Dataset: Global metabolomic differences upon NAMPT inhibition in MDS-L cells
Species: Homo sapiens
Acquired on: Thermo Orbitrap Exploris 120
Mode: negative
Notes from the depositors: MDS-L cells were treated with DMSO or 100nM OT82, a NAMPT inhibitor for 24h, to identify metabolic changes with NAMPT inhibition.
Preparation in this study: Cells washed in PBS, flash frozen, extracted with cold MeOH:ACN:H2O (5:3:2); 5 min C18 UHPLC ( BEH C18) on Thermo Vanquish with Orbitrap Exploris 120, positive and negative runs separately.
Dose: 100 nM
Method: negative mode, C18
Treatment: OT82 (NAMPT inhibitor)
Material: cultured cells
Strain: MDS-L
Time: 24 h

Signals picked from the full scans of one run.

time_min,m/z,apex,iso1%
0.60,544.797,1.9e5,-
0.60,129.019,1.4e5,-
0.60,286.076,1.3e5,-
0.61,114.020,3.9e5,-
0.61,782.808,2.8e5,-
0.61,791.321,2.3e5,-
0.61,481.977,1.8e5,-
0.61,288.448,1.8e5,-
0.61,880.784,1.7e5,-
0.61,280.450,1.4e5,-
0.61,532.841,1.3e5,-
0.61,384.820,1.2e5,-
0.61,98.956,4.3e5,-
0.61,334.880,3.1e5,-
0.61,442.017,2.3e5,-
0.61,272.018,2.1e5,-
0.61,280.949,1.4e5,-
0.61,545.795,2.6e5,-
0.61,392.905,2.6e5,-
0.61,840.309,2.2e5,-
0.61,706.813,2.1e5,-
0.61,201.071,1.9e5,-
0.61,358.003,1.8e5,-
0.61,163.025,1.4e5,-
0.62,608.836,4.3e5,-
0.62,366.960,4.1e5,-
0.62,333.059,3.9e5,-
0.62,531.919,3.5e5,-
0.62,433.943,3.4e5,-
0.62,521.983,2.8e5,-
0.62,629.896,2.2e5,-
0.62,80.963,2.0e5,-
0.62,642.774,2.0e5,-
0.62,448.815,1.9e5,-
0.62,120.032,1.4e5,-
0.62,175.025,1.3e5,-
0.62,445.053,1.1e5,-
0.62,722.778,3.9e5,-
0.62,130.051,3.0e5,-
0.62,254.913,2.8e5,-
0.62,312.860,2.8e5,-
0.62,286.843,2.8e5,-
0.62,88.040,1.9e5,-
0.62,288.838,1.7e5,-
0.62,245.043,1.7e5,-
0.62,131.035,1.1e5,-
0.63,161.046,3.4e5,-
0.63,80.975,3.2e5,-
0.63,93.021,2.5e5,-
0.63,164.839,2.5e5,-
0.63,111.009,1.8e5,-
0.63,71.014,1.6e5,-
0.63,82.972,1.3e5,-
0.64,252.857,2.7e5,-
0.64,615.594,4.2e5,-
0.64,238.863,3.1e5,-
0.64,728.555,2.7e5,-
0.64,354.828,2.4e5,-
0.65,522.633,3.6e5,-
0.65,614.595,3.0e5,-
0.65,541.628,2.8e5,-
0.65,559.632,2.6e5,-
0.65,765.444,3.9e5,-
0.65,414.736,3.6e5,-
0.65,816.451,3.4e5,-
0.65,450.665,2.7e5,-
0.65,776.462,4.3e5,-
0.65,632.527,4.0e5,-
0.65,758.493,3.9e5,-
0.65,734.467,3.8e5,-
0.65,747.480,3.7e5,-
0.65,717.502,3.4e5,-
0.65,368.757,3.4e5,-
0.65,766.442,3.3e5,-
0.65,856.375,3.2e5,-
0.65,654.517,3.0e5,-
0.65,970.296,3.0e5,-
0.65,488.662,2.7e5,-
0.66,699.507,2.8e5,-
0.66,162.913,3.7e5,-
0.67,335.034,3.4e5,-
0.67,228.903,3.0e5,-
0.67,99.957,2.4e5,-
0.67,394.906,4.3e5,-
0.67,522.842,4.2e5,-
0.67,422.899,3.8e5,-
0.67,356.908,3.7e5,-
0.67,456.834,3.4e5,-
0.67,630.803,2.5e5,-
0.67,132.946,2.1e5,-
0.68,392.909,3.8e5,-
0.68,606.842,3.6e5,-
0.68,412.870,3.5e5,-
0.68,312.903,3.5e5,-
0.68,254.926,3.0e5,-
0.68,540.834,2.9e5,-
0.68,400.853,2.8e5,-
0.68,344.979,2.7e5,-
0.68,696.789,2.0e5,-
0.68,538.837,3.8e5,-
0.68,431.973,3.7e5,-
0.68,564.896,3.7e5,-
0.68,704.858,3.5e5,-
0.68,506.937,3.5e5,-
0.68,458.831,3.4e5,-
0.68,782.867,3.4e5,-
0.68,474.912,3.2e5,-
0.68,620.774,3.1e5,-
0.68,336.947,3.0e5,-
0.68,572.910,3.0e5,-
0.68,712.889,2.8e5,-
0.68,578.873,2.6e5,-
0.68,720.833,2.5e5,-
0.68,646.899,2.4e5,-
0.68,274.887,2.1e5,-
0.68,620.840,1.9e5,-
0.68,550.881,1.9e5,-
0.68,660.858,1.8e5,-
0.69,482.875,4.0e5,-
0.69,296.953,3.6e5,-
0.69,424.898,3.5e5,-
0.69,328.916,3.5e5,-
0.69,564.878,3.5e5,-
0.69,100.934,3.4e5,-
0.69,466.862,3.4e5,-
0.69,342.979,3.2e5,-
0.69,654.931,3.1e5,-
0.69,520.915,3.0e5,-
0.69,556.915,3.0e5,-
0.69,246.075,2.9e5,-
0.69,246.895,2.8e5,-
0.69,468.859,2.8e5,-
0.69,410.919,2.6e5,-
0.69,328.898,2.6e5,-
0.69,504.902,2.3e5,-
0.69,528.946,2.3e5,-
0.69,418.933,1.7e5,-
0.69,602.918,3.5e5,-
0.69,630.886,3.5e5,-
0.69,341.938,3.4e5,-
0.69,588.904,3.0e5,-
0.69,238.928,2.9e5,-
0.69,784.781,2.9e5,-
0.69,446.943,2.8e5,-
0.69,186.957,2.8e5,-
0.69,564.859,2.5e5,-
0.69,734.937,2.5e5,-
0.69,658.880,2.3e5,-
0.69,336.930,2.3e5,-
0.69,644.884,2.3e5,-
0.69,758.981,2.2e5,-
0.69,701.862,2.1e5,-
0.70,380.935,4.2e5,-
0.70,596.972,3.8e5,-
0.70,506.920,3.7e5,-
0.70,296.927,3.7e5,-
0.70,342.895,3.6e5,-
0.70,438.894,2.9e5,-
0.70,576.876,2.7e5,-
0.70,548.866,2.6e5,-
0.70,734.853,2.6e5,-
0.70,718.835,2.4e5,-
0.70,596.954,2.2e5,-
0.70,129.006,2.1e5,-
0.70,457.018,1.8e5,-
0.70,702.821,1.8e5,-
0.70,328.880,1.5e5,-
0.70,514.951,4.1e5,-
0.70,600.921,3.7e5,-
0.70,654.848,3.4e5,-
0.70,588.923,3.0e5,-
0.70,503.947,2.9e5,-
0.70,186.939,2.5e5,-
0.70,702.778,2.2e5,-
0.70,238.910,2.0e5,-
0.70,320.914,2.0e5,-
0.70,660.877,1.9e5,-
0.70,714.884,1.8e5,-
0.70,818.855,1.6e5,-
0.70,562.816,4.0e5,-
0.70,506.901,3.4e5,-
0.70,794.892,1.9e5,-
0.70,794.810,1.9e5,-
0.70,816.857,1.8e5,-
0.70,700.781,1.8e5,-
0.70,476.909,1.7e5,-
0.71,726.822,4.1e5,-
0.71,668.929,3.7e5,-
0.71,462.956,3.7e5,-
0.71,380.927,3.1e5,-
0.71,610.905,2.9e5,-
0.71,595.979,2.2e5,-
0.71,726.864,1.8e5,-
0.71,572.843,1.6e5,-
0.71,526.905,4.2e5,-
0.71,748.869,4.0e5,-
0.71,644.819,3.8e5,-
0.71,642.822,3.6e5,-
0.71,585.950,3.3e5,-
0.71,682.924,3.0e5,-
